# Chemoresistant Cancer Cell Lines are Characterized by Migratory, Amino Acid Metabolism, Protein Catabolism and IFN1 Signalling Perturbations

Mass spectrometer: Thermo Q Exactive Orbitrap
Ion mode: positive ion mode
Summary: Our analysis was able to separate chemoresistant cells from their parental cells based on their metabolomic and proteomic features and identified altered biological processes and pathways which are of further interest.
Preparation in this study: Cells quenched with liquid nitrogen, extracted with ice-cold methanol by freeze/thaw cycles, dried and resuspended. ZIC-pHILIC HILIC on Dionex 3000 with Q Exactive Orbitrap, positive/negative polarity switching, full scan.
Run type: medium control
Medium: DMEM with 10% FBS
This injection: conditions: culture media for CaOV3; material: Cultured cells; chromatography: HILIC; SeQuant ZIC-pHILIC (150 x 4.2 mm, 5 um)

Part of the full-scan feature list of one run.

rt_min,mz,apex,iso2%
10.31,223.0327,9.5e5,-
10.31,92.0583,6.0e5,-
10.33,187.0717,8.3e5,-
10.36,130.0397,2.9e6,-
10.36,405.8065,1.5e6,-
10.36,192.0654,1.5e6,-
10.37,116.0901,8.1e5,-
10.39,130.0663,2.7e6,-
10.39,504.3268,9.5e5,-
10.40,400.2436,1.0e6,-
10.40,261.1585,8.9e5,-
10.40,285.8169,7.6e5,-
10.42,132.0650,1.5e6,-
10.42,130.0907,1.3e6,-
10.42,85.0478,5.4e5,-
10.43,349.7659,6.1e5,-
10.45,220.0250,1.4e6,-
10.45,276.7277,9.6e5,-
10.45,391.2837,8.6e5,-
10.45,178.0861,7.5e5,-
10.45,102.0552,6.8e5,-
10.45,331.2531,6.6e5,-
10.47,539.1569,6.7e5,-
10.47,100.1121,5.4e5,-
10.48,130.0313,2.8e6,-
10.48,543.1146,1.2e6,-
10.48,327.0857,9.3e5,-
10.48,120.0655,8.4e5,-
10.48,516.1031,7.4e5,-
10.50,147.0763,2.7e6,-
10.50,130.0630,2.6e6,-
10.50,797.2429,2.3e6,-
10.50,539.1185,2.1e6,-
10.50,131.0474,2.1e6,-
10.50,541.1147,1.6e6,-
10.50,410.1169,1.3e6,-
10.50,210.8989,1.0e6,-
10.50,148.0607,9.1e5,-
10.50,193.0582,9.0e5,-
10.50,702.4951,7.0e5,-
